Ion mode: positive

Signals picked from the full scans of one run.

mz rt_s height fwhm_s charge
753.426 1037 7.1e1 5 -
624.620 1037 1.1e2 8 -
566.882 1037 8.0e1 10 -
744.504 1037 7.4e1 7 -
672.624 1037 7.3e1 12 -
540.541 1038 7.6e1 4 -
592.566 1038 1.4e2 35 -
623.622 1038 7.3e1 6 -
567.555 1038 7.1e1 7 -
646.613 1039 1.2e2 18 -
662.651 1039 9.6e1 6 -
649.632 1039 7.0e1 16 -
576.537 1040 1.2e2 13 -
596.602 1040 1.1e2 8 -
688.663 1040 7.6e1 3 -
678.655 1040 7.6e1 5 -
628.566 1040 7.0e1 10 -
430.907 1040 1.3e2 38 -
632.596 1040 1.1e2 7 -
564.533 1040 1.1e2 4 -
644.600 1040 1.0e2 8 -
672.635 1041 7.9e1 3 1
636.629 1041 1.3e2 9 -
554.553 1041 9.4e1 23 1
548.504 1041 8.7e1 15 -
635.615 1041 8.5e1 5 -
265.961 1041 7.7e1 4 -
562.514 1042 1.0e2 4 -
602.551 1043 1.0e2 23 -
550.523 1043 9.8e1 7 -
678.676 1043 7.6e1 6 -
690.670 1044 7.9e1 7 -
574.522 1044 7.7e1 26 -
591.555 1044 7.1e1 9 -
580.568 1044 1.5e2 41 -
607.585 1044 9.8e1 20 -
658.611 1044 9.4e1 10 -
565.540 1044 6.9e1 8 -
538.526 1045 9.7e1 14 -
540.531 1045 9.0e1 7 -
591.549 1045 7.4e1 16 -
686.640 1045 7.1e1 4 -
554.544 1046 9.7e1 4 -
593.566 1046 9.5e1 25 -
656.603 1046 7.2e1 12 -
606.583 1046 1.5e2 52 -
636.619 1046 1.2e2 6 -
633.598 1046 7.7e1 5 -
581.567 1046 7.4e1 20 -
522.488 1046 7.2e1 24 -
604.569 1047 1.3e2 41 -
660.619 1047 9.6e1 3 -
524.511 1047 8.3e1 6 -
636.634 1047 1.1e2 4 -
662.642 1047 1.0e2 44 -
616.559 1047 9.7e1 6 -
676.657 1047 8.9e1 10 -
648.630 1048 1.4e2 15 -
590.552 1048 1.2e2 23 -
621.597 1048 9.2e1 25 -
582.579 1048 1.1e2 61 -
605.570 1048 7.5e1 12 -
524.503 1049 7.9e1 6 -
567.557 1049 7.5e1 8 -
554.548 1049 9.4e1 23 1
644.595 1049 8.9e1 15 -
666.677 1049 7.5e1 10 -
600.539 1049 7.3e1 14 -
634.615 1050 1.4e2 13 -
265.958 1050 8.9e1 14 -
688.651 1050 8.2e1 21 -
620.600 1050 1.4e2 33 -
564.537 1050 1.3e2 25 -
632.594 1050 1.2e2 8 -
690.667 1050 8.0e1 6 -
652.650 1051 8.2e1 4 -
635.609 1051 7.8e1 14 -
618.582 1051 1.2e2 21 -
609.601 1051 7.4e1 8 -
614.548 1051 7.3e1 11 -
622.604 1052 1.2e2 5 -
650.644 1052 1.2e2 52 -
660.627 1052 1.2e2 20 -
538.521 1052 1.0e2 10 -
664.656 1052 9.9e1 21 -
540.532 1052 7.8e1 6 -
678.673 1052 7.2e1 6 -
674.629 1052 7.0e1 6 -
552.536 1052 1.2e2 19 -
674.642 1052 8.9e1 5 -
649.623 1052 8.1e1 7 -
672.624 1052 7.5e1 15 -
610.611 1053 1.2e2 20 -
632.603 1053 1.1e2 6 -
577.533 1053 7.4e1 13 -
604.571 1053 1.2e2 5 -
596.589 1053 1.2e2 4 -
578.555 1054 1.2e2 8 -
553.535 1054 7.2e1 9 -
623.620 1054 7.1e1 9 -
630.588 1055 9.1e1 3 -
171.184 1056 1.2e2 5 -
100.111 1056 7.2e1 3 -
616.574 1057 7.0e1 5 -
226.948 1058 3.1e2 25 -
158.962 1058 1.7e2 47 -
634.866 1058 1.6e2 10 -
362.922 1058 1.5e2 13 -
838.821 1058 1.3e2 10 -
906.810 1058 1.0e2 9 -
974.796 1058 8.7e1 6 -
430.907 1059 2.6e2 12 -
770.835 1059 1.7e2 7 -
702.851 1059 1.6e2 9 -
566.879 1059 1.5e2 12 -
648.625 1059 9.6e1 4 -
498.893 1059 1.3e2 11 -
674.639 1059 7.9e1 5 -
1042.788 1059 7.4e1 8 -
676.658 1060 9.1e1 9 1
602.551 1060 8.0e1 7 -
536.511 1061 7.1e1 10 -
692.669 1061 7.8e1 3 -
265.960 1062 8.1e1 14 -
552.538 1062 1.2e2 13 -
550.523 1062 9.9e1 17 -
624.631 1062 9.0e1 13 -
609.601 1062 8.7e1 5 -
666.661 1062 7.6e1 6 -
608.601 1063 1.3e2 13 -
666.683 1063 9.0e1 3 -
605.568 1063 8.7e1 8 -
658.613 1063 8.4e1 11 -
538.525 1063 8.2e1 6 -
630.581 1063 9.2e1 11 -
676.666 1063 8.4e1 3 -
526.527 1063 7.0e1 11 -
648.623 1064 1.1e2 6 1
596.596 1064 1.1e2 13 -
593.566 1064 9.4e1 11 -
616.564 1064 9.1e1 10 -
581.559 1064 7.4e1 7 -
638.636 1064 8.4e1 16 -
634.615 1065 1.3e2 12 -
566.549 1065 1.2e2 6 -
538.518 1065 9.7e1 4 -
631.578 1065 8.3e1 6 -
548.504 1065 7.9e1 6 -
603.550 1065 7.6e1 12 -
637.626 1065 7.6e1 5 -
604.568 1065 1.3e2 13 -
618.583 1065 1.2e2 10 -
632.596 1065 1.2e2 14 -
576.535 1065 1.1e2 16 -
595.586 1065 8.4e1 48 -
602.558 1065 7.3e1 7 -
578.555 1066 1.2e2 10 -
646.619 1066 1.1e2 6 -
540.538 1066 9.6e1 22 1
674.645 1066 8.7e1 5 -
636.626 1066 1.2e2 18 -
650.649 1066 1.1e2 2 -
588.535 1066 8.7e1 20 -
621.590 1066 8.4e1 8 -
522.495 1066 7.9e1 11 -
624.620 1067 1.1e2 5 -
662.639 1067 1.0e2 18 -
103.956 1067 9.9e1 9 -
635.607 1067 8.3e1 8 -
144.979 1068 2.6e2 15 -
524.506 1068 7.4e1 10 -
526.517 1068 7.4e1 3 -
146.977 1068 1.5e2 8 -
486.810 1069 2.5e2 2 -
447.787 1069 1.3e2 3 -
495.800 1069 1.1e2 2 -
149.950 1069 4.1e2 2 -
143.957 1069 3.7e2 2 -
151.948 1069 2.7e2 2 -
102.506 1069 9.6e1 2 -
375.791 1069 7.2e1 3 -
139.984 1070 3.3e2 3 -
223.987 1070 1.5e2 4 -
421.789 1070 1.5e2 3 -
182.962 1070 3.3e2 2 1
303.880 1070 1.7e2 3 -
172.969 1070 1.1e2 3 -
274.859 1070 8.9e1 4 -
128.949 1071 2.2e2 9 -
145.930 1071 7.0e1 7 -
111.982 1072 1.2e2 3 -
242.879 1072 1.2e2 6 -
241.879 1073 4.5e2 6 -
131.929 1073 1.3e2 3 -
158.954 1074 5.6e2 6 -
199.972 1074 1.9e2 2 -
275.886 1075 1.4e2 5 -
112.956 1075 7.7e1 9 -
169.976 1075 7.0e1 9 -
110.015 1075 2.1e2 16 -
